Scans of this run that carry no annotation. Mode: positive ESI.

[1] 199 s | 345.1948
+++, > 20 %: m/z 137.060 / 185.116 / 122.036 / 115.055
++, 5–20 %: m/z 103.054 / 181.048 / 128.059 / 94.041 / 157.058 / 163.074 / 175.074 / 160.052 / 120.056 / 186.117 / 135.080 / 155.054 / 105.070 / 104.014 / 242.051 / 159.089 / 109.064 / 253.076

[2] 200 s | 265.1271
+++, > 20 %: m/z 115.054 / 190.063 / 117.068 / 156.057 / 128.061 / 175.042 / 147.044 / 173.061 / 145.065 / 102.046 / 203.066 / 171.105 / 202.061
++, 5–20 %: m/z 127.057 / 217.087 / 103.051 / 123.080 / 249.143 / 184.054 / 129.063 / 155.062 / 91.057

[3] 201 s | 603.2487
+++, > 20 %: m/z 181.049 / 260.102 / 137.059 / 440.149 / 441.151 / 161.087
++, 5–20 %: m/z 307.155 / 167.071 / 285.134 / 442.161 / 309.096 / 182.056 / 255.076 / 185.040 / 267.156 / 329.099 / 341.159 / 401.131 / 193.045 / 373.130 / 475.116 / 58.933

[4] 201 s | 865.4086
+++, > 20 %: m/z 603.204 / 285.131 / 604.208
++, 5–20 %: m/z 441.151 / 605.210 / 185.041 / 440.143
+, ≤ 5 %: m/z 286.134 / 287.137 / 425.125 / 287.101 / 185.068 / 309.093 / 283.173 / 339.108 / 291.118 / 163.116 / 181.045 / 173.060 / 475.117 / 217.083 / 288.136

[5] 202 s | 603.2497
+++, > 20 %: m/z 441.146 / 440.149 / 185.042 / 167.069 / 181.051 / 331.117 / 190.061 / 319.113 / 137.058 / 255.086 / 219.020 / 339.174 / 165.056 / 153.054 / 325.099 / 425.118 / 197.085 / 217.085 / 205.079 / 442.150 / 460.090 / 193.048

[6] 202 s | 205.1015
+++, > 20 %: m/z 115.054 / 102.047 / 190.060 / 147.045 / 130.041 / 91.054 / 103.053 / 116.057 / 157.026
++, 5–20 %: m/z 160.066 / 117.074 / 145.064 / 157.046 / 175.042 / 119.051 / 129.036 / 72.878 / 131.085 / 133.061 / 145.003 / 146.039 / 130.064

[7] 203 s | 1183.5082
+++, > 20 %: m/z 603.204 / 604.207
++, 5–20 %: m/z 605.210
+, ≤ 5 %: m/z 441.151 / 185.045 / 607.233 / 440.139 / 167.073 / 177.053 / 505.179 / 289.067 / 339.108 / 709.321 / 606.218 / 255.178 / 173.099 / 179.121 / 572.308 / 413.245 / 483.161 / 204.068 / 219.100

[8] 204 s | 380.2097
+++, > 20 %: m/z 248.139 / 150.065 / 149.059
++, 5–20 %: m/z 249.144 / 121.062
+, ≤ 5 %: m/z 151.070 / 250.138 / 307.145 / 334.003 / 149.095 / 201.965 / 167.073 / 174.071 / 186.935 / 129.066 / 248.078 / 57.913 / 157.123 / 206.038 / 123.054 / 281.153 / 130.071

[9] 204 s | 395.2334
+++, > 20 %: m/z 167.072 / 393.196 / 123.044 / 168.073 / 185.056 / 188.071 / 197.114 / 299.220 / 150.029 / 221.133 / 132.057 / 159.086 / 163.119 / 181.076 / 209.003 / 322.121 / 113.864 / 165.072 / 279.143 / 339.129 / 137.057 / 208.093

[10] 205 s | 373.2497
+++, > 20 %: m/z 109.101 / 193.158 / 151.150 / 135.118 / 123.082 / 119.084 / 133.102 / 175.148 / 110.103 / 151.111 / 121.101 / 111.082 / 122.074 / 103.053 / 107.087 / 117.076 / 137.096 / 211.169
++, 5–20 %: m/z 169.044 / 147.048 / 133.059 / 213.093

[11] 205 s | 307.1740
+++, > 20 %: m/z 202.082 / 289.144 / 181.065 / 189.079 / 210.085 / 103.057 / 211.092 / 165.070 / 198.092 / 305.127 / 144.080 / 292.727 / 278.124 / 171.024 / 155.083 / 284.974 / 62.019 / 167.036 / 115.052 / 182.098 / 209.072 / 71.027

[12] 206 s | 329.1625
+++, > 20 %: m/z 165.069 / 237.092 / 211.074 / 219.080 / 183.078 / 202.078 / 191.089 / 194.075 / 189.067 / 223.075 / 275.110 / 115.052 / 169.061 / 128.061 / 181.064 / 212.078 / 153.068 / 166.078 / 215.086 / 199.075 / 218.075 / 241.087

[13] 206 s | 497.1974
+++, > 20 %: m/z 307.151 / 308.154 / 151.038 / 495.255 / 437.136 / 153.057 / 307.189 / 495.293 / 211.083 / 494.279 / 265.163 / 311.082 / 103.050 / 195.089 / 191.111 / 147.118
++, 5–20 %: m/z 150.070 / 167.065 / 255.085 / 305.132 / 126.059 / 152.040

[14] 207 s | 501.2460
+++, > 20 %: m/z 267.155 / 131.048 / 247.057 / 245.063 / 227.059 / 265.144 / 411.150 / 159.077 / 468.145 / 145.106 / 212.223 / 164.079 / 209.049 / 251.102 / 313.166 / 153.027 / 263.094 / 392.201 / 133.990 / 282.345 / 293.084 / 109.031

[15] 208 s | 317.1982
+++, > 20 %: m/z 107.049 / 133.064
++, 5–20 %: m/z 165.017 / 121.066 / 105.068 / 145.064 / 108.052 / 187.107 / 237.090 / 211.075 / 165.070 / 225.088 / 132.063 / 189.040 / 65.007 / 140.077 / 238.169 / 104.995 / 105.034 / 117.074 / 149.096 / 168.138

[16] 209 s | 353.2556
+++, > 20 %: m/z 351.176 / 351.218 / 335.214 / 107.088 / 335.180 / 189.109 / 133.103 / 181.096
++, 5–20 %: m/z 211.107 / 313.078 / 225.057 / 136.114 / 262.147 / 279.117 / 109.065 / 221.151 / 260.090 / 333.163 / 281.120 / 63.070 / 159.116 / 208.078

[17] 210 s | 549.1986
+++, > 20 %: m/z 283.158 / 308.164 / 123.045 / 181.053 / 267.161 / 295.154 / 207.066 / 365.090 / 137.058 / 337.206 / 393.233 / 210.062 / 307.151 / 152.070 / 158.069 / 306.066 / 541.230 / 353.113 / 547.182 / 154.942 / 109.103 / 168.091

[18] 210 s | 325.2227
+++, > 20 %: m/z 181.052 / 129.067 / 115.054 / 121.090 / 159.016 / 176.126 / 246.096 / 165.071 / 241.220 / 158.102 / 168.140 / 323.180 / 189.985 / 269.040 / 307.159 / 130.971 / 163.104 / 252.015 / 132.961 / 165.101 / 183.111 / 221.085

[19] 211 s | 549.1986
+++, > 20 %: m/z 220.030 / 181.051 / 365.086 / 137.060 / 547.172 / 192.036 / 307.154 / 145.100 / 191.029 / 365.141 / 267.187 / 269.135 / 265.135 / 305.132 / 307.113 / 175.109 / 170.064 / 321.073 / 318.151 / 317.141 / 223.062 / 295.729

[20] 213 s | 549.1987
+++, > 20 %: m/z 181.048 / 365.190 / 337.200 / 137.060 / 163.075 / 182.056 / 367.206 / 368.201 / 370.155 / 547.232 / 185.076 / 192.035 / 367.176 / 194.074 / 206.086 / 220.032 / 305.152 / 367.148 / 186.099 / 364.180 / 325.198 / 363.171

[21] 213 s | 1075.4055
+++, > 20 %: m/z 549.156 / 550.161
++, 5–20 %: m/z 181.047 / 183.107 / 193.125 / 205.049 / 106.889 / 489.176 / 297.113 / 1067.810 / 198.109 / 244.187 / 551.176 / 320.090 / 295.178 / 161.102 / 283.094 / 412.753 / 195.148 / 713.262 / 934.201 / 389.944

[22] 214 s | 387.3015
+++, > 20 %: m/z 205.131
++, 5–20 %: m/z 178.120 / 206.134
+, ≤ 5 %: m/z 179.121 / 207.094 / 194.081 / 137.062 / 207.133

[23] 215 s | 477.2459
+++, > 20 %: m/z 279.138 / 297.149 / 237.090 / 223.076 / 211.076 / 261.127 / 199.076 / 225.089 / 251.104 / 165.071 / 219.080 / 298.151
++, 5–20 %: m/z 238.096 / 280.143 / 197.060 / 213.091 / 207.081 / 233.095 / 195.079 / 191.086 / 210.068 / 107.049

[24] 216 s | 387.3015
+++, > 20 %: m/z 205.132 / 178.120
++, 5–20 %: m/z 206.133
+, ≤ 5 %: m/z 179.122 / 180.122 / 123.044 / 167.071 / 146.032 / 213.096 / 181.050 / 207.103 / 249.043 / 141.840 / 178.153 / 226.096 / 108.041 / 179.003 / 118.074 / 128.061 / 223.137 / 209.115 / 222.045

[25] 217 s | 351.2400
+++, > 20 %: m/z 333.203 / 349.199 / 235.090 / 236.097 / 329.400 / 93.906 / 80.909 / 144.090 / 161.059 / 209.110 / 157.103 / 215.043 / 349.163 / 121.068 / 278.091 / 289.182 / 100.930 / 122.098 / 191.174 / 165.081 / 294.183 / 241.087

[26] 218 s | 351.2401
+++, > 20 %: m/z 235.096 / 263.162 / 186.099 / 333.212 / 349.198 / 144.090 / 249.147 / 147.118 / 167.069 / 239.142 / 181.050 / 143.080 / 164.116 / 152.013 / 349.168 / 233.098 / 213.129 / 119.082 / 137.106 / 179.078 / 215.842 / 285.273

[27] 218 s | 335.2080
+++, > 20 %: m/z 241.084 / 221.081 / 207.133 / 167.066 / 137.056 / 185.129 / 211.075 / 148.075 / 170.070 / 99.041 / 184.049 / 160.068 / 165.073 / 121.029 / 256.065 / 281.110 / 91.059 / 108.116 / 195.084 / 242.166 / 122.030 / 185.067

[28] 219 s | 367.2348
+++, > 20 %: m/z 251.126 / 349.199 / 365.193 / 157.101 / 185.115 / 365.242 / 221.106 / 293.137 / 205.130
++, 5–20 %: m/z 350.202 / 195.100 / 291.168 / 292.156 / 347.183 / 135.037 / 149.049 / 167.066 / 202.964 / 294.107 / 144.075 / 219.118 / 176.087

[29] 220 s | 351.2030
+++, > 20 %: m/z 235.094 / 349.197 / 277.102 / 236.099 / 105.074 / 251.122 / 331.203 / 211.098 / 333.202 / 155.093 / 123.129 / 165.083
++, 5–20 %: m/z 307.163 / 123.050 / 136.095 / 191.066 / 236.129 / 277.176 / 191.107 / 256.065 / 126.032 / 183.025

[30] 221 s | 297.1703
+++, > 20 %: m/z 211.076 / 107.050 / 225.087 / 212.079 / 199.076 / 105.034
++, 5–20 %: m/z 128.062 / 131.047 / 115.055 / 195.082 / 103.053 / 153.070 / 237.094 / 142.075 / 157.067 / 223.077 / 183.083 / 169.065 / 167.079 / 197.063 / 141.070 / 132.056

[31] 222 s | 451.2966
+++, > 20 %: m/z 449.247 / 435.263 / 151.034 / 123.044 / 195.081 / 336.152 / 449.216 / 346.200 / 307.156 / 434.245 / 184.097 / 166.025 / 247.142 / 319.042 / 115.055 / 169.065 / 274.887 / 95.014 / 195.117 / 311.177 / 278.068 / 118.046

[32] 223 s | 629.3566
+++, > 20 %: m/z 279.138 / 211.076 / 225.090 / 280.140 / 212.078
++, 5–20 %: m/z 297.150 / 237.092 / 241.086 / 131.049 / 200.079 / 298.152 / 213.091 / 161.096 / 184.073 / 199.074 / 226.096 / 107.048 / 147.078
+, ≤ 5 %: m/z 155.083 / 151.040 / 223.076 / 365.135

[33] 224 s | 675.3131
+++, > 20 %: m/z 151.039
++, 5–20 %: m/z 181.049 / 169.050 / 152.041 / 137.060 / 313.091 / 177.094
+, ≤ 5 %: m/z 125.061 / 295.131 / 171.086 / 169.089 / 182.055 / 295.082 / 133.066 / 242.054 / 117.072 / 108.027 / 296.122 / 187.079 / 296.096 / 171.117 / 133.100

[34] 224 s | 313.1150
+++, > 20 %: m/z 211.075 / 105.030 / 279.135 / 107.048 / 212.072 / 237.094 / 131.049
++, 5–20 %: m/z 165.068 / 238.089 / 241.088 / 121.067 / 143.079 / 197.058 / 205.057 / 97.072 / 130.089 / 240.085 / 167.084 / 213.088 / 268.127 / 120.009 / 225.088

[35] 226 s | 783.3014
+++, > 20 %: m/z 133.066 / 125.059 / 159.080 / 183.115 / 131.084 / 121.066 / 235.142 / 239.075 / 385.243 / 347.221 / 173.129 / 205.086 / 119.082 / 395.216 / 353.206 / 365.085 / 441.142 / 181.048 / 293.158 / 245.142 / 175.106 / 227.145

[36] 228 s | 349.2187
+++, > 20 %: m/z 117.068 / 184.870 / 115.051 / 181.063 / 146.085 / 173.094 / 269.079 / 166.061 / 97.066 / 286.157 / 333.202 / 281.707 / 329.202 / 213.087 / 216.073 / 95.085 / 108.080 / 163.033 / 93.064 / 179.062 / 191.105 / 215.057

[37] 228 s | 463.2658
+++, > 20 %: m/z 107.049 / 173.062 / 197.061 / 131.050 / 145.064 / 349.177 / 133.064 / 463.266 / 173.094 / 187.115 / 319.171 / 123.047
++, 5–20 %: m/z 109.100 / 147.080 / 279.117 / 409.218 / 171.079 / 121.065 / 373.182 / 449.250 / 233.087 / 167.076

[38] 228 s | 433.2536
+++, > 20 %: m/z 107.050 / 131.049 / 203.067 / 187.112 / 157.066 / 171.081 / 149.056 / 307.170 / 121.066 / 159.079 / 225.109 / 350.183 / 147.080 / 213.126 / 144.056 / 115.053 / 173.061 / 132.053 / 145.063 / 133.065 / 377.233 / 361.174

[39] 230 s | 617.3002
+++, > 20 %: m/z 615.245 / 147.080 / 335.093 / 437.210 / 155.073 / 217.083 / 562.196 / 157.103 / 319.152 / 121.065 / 195.101 / 335.193 / 405.188 / 378.198 / 375.143 / 338.079 / 614.347 / 346.204 / 104.109 / 247.148 / 180.101 / 308.688

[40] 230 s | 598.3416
+++, > 20 %: m/z 184.073 / 124.999 / 167.072
++, 5–20 %: m/z 596.358 / 595.335 / 595.388 / 181.049 / 481.274 / 131.085 / 145.053 / 98.989 / 157.102 / 205.088 / 269.072 / 185.126 / 439.268 / 185.076 / 221.044 / 168.077 / 439.168 / 281.170 / 339.121

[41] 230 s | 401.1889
+++, > 20 %: m/z 156.057 / 217.085 / 208.052 / 167.071 / 248.086 / 247.073 / 205.067 / 330.108 / 207.066 / 383.153 / 202.064 / 276.077 / 301.066 / 271.092 / 277.085 / 107.048 / 308.107 / 255.068 / 291.108 / 235.074 / 190.075 / 161.093

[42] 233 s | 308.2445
+++, > 20 %: m/z 290.210 / 122.060 / 123.069 / 179.130 / 192.137 / 136.076 / 135.068 / 137.081 / 206.153
++, 5–20 %: m/z 149.084 / 262.218 / 148.077 / 164.104 / 119.084 / 178.121 / 173.052 / 291.209 / 95.087 / 116.061 / 187.148 / 190.125 / 161.096

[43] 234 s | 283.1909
+++, > 20 %: m/z 107.048 / 147.082 / 108.052
++, 5–20 %: m/z 208.118 / 106.049 / 122.019 / 128.056 / 128.146 / 165.019 / 179.142 / 115.055 / 165.073 / 190.995 / 70.045 / 115.002 / 198.073 / 95.023 / 281.174 / 103.028 / 137.090 / 167.059 / 178.076

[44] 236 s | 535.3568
+++, > 20 %: m/z 533.298 / 519.330 / 351.215 / 227.129 / 533.270 / 420.240 / 139.078 / 263.127 / 520.333 / 186.050 / 219.062 / 517.304 / 122.098 / 127.081 / 235.081 / 426.763 / 396.201 / 148.118 / 166.102 / 150.102 / 167.114 / 371.120

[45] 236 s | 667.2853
+++, > 20 %: m/z 249.109 / 250.115 / 167.106 / 324.198 / 177.092 / 107.052 / 129.068
++, 5–20 %: m/z 367.215 / 173.094 / 161.057 / 289.186 / 135.078 / 383.161 / 131.087 / 175.113 / 214.108 / 351.214 / 439.268 / 147.080 / 165.059 / 295.149 / 91.097

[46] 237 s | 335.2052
+++, > 20 %: m/z 167.129 / 101.028 / 176.092 / 99.061 / 137.055 / 104.074 / 139.067 / 54.924 / 143.086 / 201.158 / 261.047 / 119.055 / 168.084 / 174.084 / 97.033 / 183.049 / 122.035 / 135.076 / 159.086 / 185.062 / 242.060 / 138.065

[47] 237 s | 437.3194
+++, > 20 %: m/z 435.235
++, 5–20 %: m/z 419.278 / 295.156 / 377.229 / 167.071 / 289.081 / 420.297 / 168.125 / 189.073 / 86.033 / 143.083 / 175.075 / 377.188 / 120.965 / 153.069 / 220.067 / 225.104 / 252.130 / 187.148 / 291.062 / 149.097 / 335.195

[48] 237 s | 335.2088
+++, > 20 %: m/z 173.104 / 159.081 / 91.059 / 145.069 / 177.022 / 95.051 / 180.000 / 193.092 / 204.030 / 130.021 / 105.073 / 146.092 / 211.067 / 169.109 / 181.069 / 125.056 / 134.091 / 232.062 / 302.224 / 191.075 / 333.168 / 137.058

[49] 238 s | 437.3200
+++, > 20 %: m/z 435.235 / 419.275 / 207.081 / 181.088 / 181.005
++, 5–20 %: m/z 131.080 / 277.113 / 149.107 / 159.046 / 251.146 / 146.104 / 253.155 / 378.251 / 150.060 / 189.084 / 227.079 / 207.061 / 147.077 / 163.147 / 207.130 / 116.036 / 220.071

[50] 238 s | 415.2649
+++, > 20 %: m/z 167.071 / 181.051 / 103.055 / 151.038 / 191.070 / 148.053 / 152.044 / 109.063 / 133.029 / 163.085 / 165.050 / 117.069 / 157.092 / 147.047 / 173.056 / 123.039 / 145.060 / 263.075
++, 5–20 %: m/z 127.052 / 180.059 / 275.170 / 199.879

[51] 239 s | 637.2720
+++, > 20 %: m/z 440.142 / 635.340 / 635.375 / 105.068 / 335.189 / 293.173 / 251.116 / 328.187 / 163.080 / 184.068 / 123.079 / 337.204 / 149.129 / 635.205 / 249.109 / 193.098 / 205.088 / 435.230 / 195.116 / 634.250 / 143.082 / 267.166

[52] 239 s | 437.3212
+++, > 20 %: m/z 435.235 / 435.272 / 419.272
++, 5–20 %: m/z 417.219 / 210.079 / 205.140 / 230.079 / 229.060 / 157.101 / 185.080 / 220.126 / 303.158 / 417.195 / 174.927 / 379.214 / 141.072 / 201.055 / 145.101 / 207.069 / 278.094 / 93.070 / 121.063

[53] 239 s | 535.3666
+++, > 20 %: m/z 533.295 / 365.152 / 335.177 / 519.334 / 213.105 / 371.107 / 353.109 / 181.086 / 419.222 / 349.183 / 214.116 / 267.158 / 294.177 / 267.125 / 149.060 / 265.138 / 519.230 / 363.212 / 297.113 / 517.174
++, 5–20 %: m/z 313.109 / 365.244

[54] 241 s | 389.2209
+++, > 20 %: m/z 217.078 / 283.097 / 103.057 / 206.078 / 167.070 / 247.092 / 213.115 / 305.080 / 387.185 / 152.121 / 134.075 / 261.063 / 252.103 / 296.088 / 325.114 / 192.082 / 327.122 / 159.083 / 120.061 / 195.971 / 291.106 / 199.081

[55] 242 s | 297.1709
+++, > 20 %: m/z 165.069 / 237.091 / 194.073 / 219.078 / 218.072 / 195.080 / 223.078 / 181.063 / 153.068 / 197.058 / 190.076 / 211.073 / 191.086 / 199.073 / 152.059 / 178.077 / 231.078 / 166.075 / 128.061 / 207.081 / 220.085 / 189.069

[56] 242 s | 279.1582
+++, > 20 %: m/z 165.070 / 219.081 / 190.076 / 179.087 / 167.083 / 191.082 / 181.064 / 220.090 / 202.075 / 189.071 / 224.082 / 261.122 / 223.079 / 169.063 / 197.062 / 152.059 / 211.073 / 235.077 / 194.072 / 205.101 / 237.088 / 183.084

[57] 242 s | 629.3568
+++, > 20 %: m/z 279.138 / 297.147 / 223.075 / 237.091 / 251.106 / 211.075 / 199.076 / 261.128 / 280.140 / 225.090 / 233.094
++, 5–20 %: m/z 238.096 / 219.080 / 224.078 / 262.129 / 213.091 / 250.099 / 298.154 / 210.069 / 205.066 / 205.101 / 155.086

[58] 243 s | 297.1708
+++, > 20 %: m/z 165.070 / 218.072 / 219.079 / 199.074 / 152.063 / 237.090 / 211.073 / 189.069 / 194.070 / 195.079 / 223.072 / 181.065 / 220.083 / 166.073 / 279.135 / 224.080 / 222.065 / 169.065 / 155.085 / 171.085 / 167.088 / 190.076

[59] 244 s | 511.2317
+++, > 20 %: m/z 333.106 / 509.303 / 185.045 / 334.117 / 167.068 / 509.244 / 491.262 / 493.179 / 212.086 / 467.147 / 281.169 / 95.064 / 155.109 / 290.208 / 465.282 / 496.163 / 279.183 / 497.169 / 161.131 / 163.071 / 178.079 / 198.142

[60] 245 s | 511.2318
+++, > 20 %: m/z 509.311 / 281.133 / 509.268 / 267.118 / 163.109 / 309.173 / 509.225 / 149.097 / 421.230 / 283.109 / 55.944 / 208.101 / 287.090 / 139.043 / 185.118 / 355.054 / 366.956 / 57.951 / 167.109 / 123.008 / 255.035 / 267.177

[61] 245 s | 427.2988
+++, > 20 %: m/z 133.099 / 178.087 / 425.224 / 147.043 / 185.143 / 109.069 / 94.076 / 107.080 / 207.109 / 144.082 / 145.058 / 151.073 / 171.113 / 59.929 / 225.107 / 425.276 / 97.064 / 152.040 / 168.068 / 151.110 / 159.043 / 169.067

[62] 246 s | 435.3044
+++, > 20 %: m/z 335.181 / 433.254 / 419.276 / 417.261 / 233.116 / 317.174 / 245.133 / 251.123 / 337.191 / 293.137 / 377.232 / 347.203 / 147.079 / 271.059 / 78.918 / 151.075 / 181.050 / 209.082 / 255.140 / 360.131 / 417.217 / 182.082

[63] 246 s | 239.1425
+++, > 20 %: m/z 105.033 / 163.076 / 106.038
++, 5–20 %: m/z 173.073 / 219.068 / 47.921 / 117.071 / 156.033 / 128.064 / 120.081 / 219.148 / 220.149 / 54.022 / 135.048 / 151.107 / 179.102 / 105.000 / 136.035 / 182.084 / 190.078 / 152.065 / 79.912

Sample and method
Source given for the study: LapTop
Acquired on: maXis
Study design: 47 runs from 96-well plate positions, measured on a maXis instrument.
Dataset: LapTop v2
Accession: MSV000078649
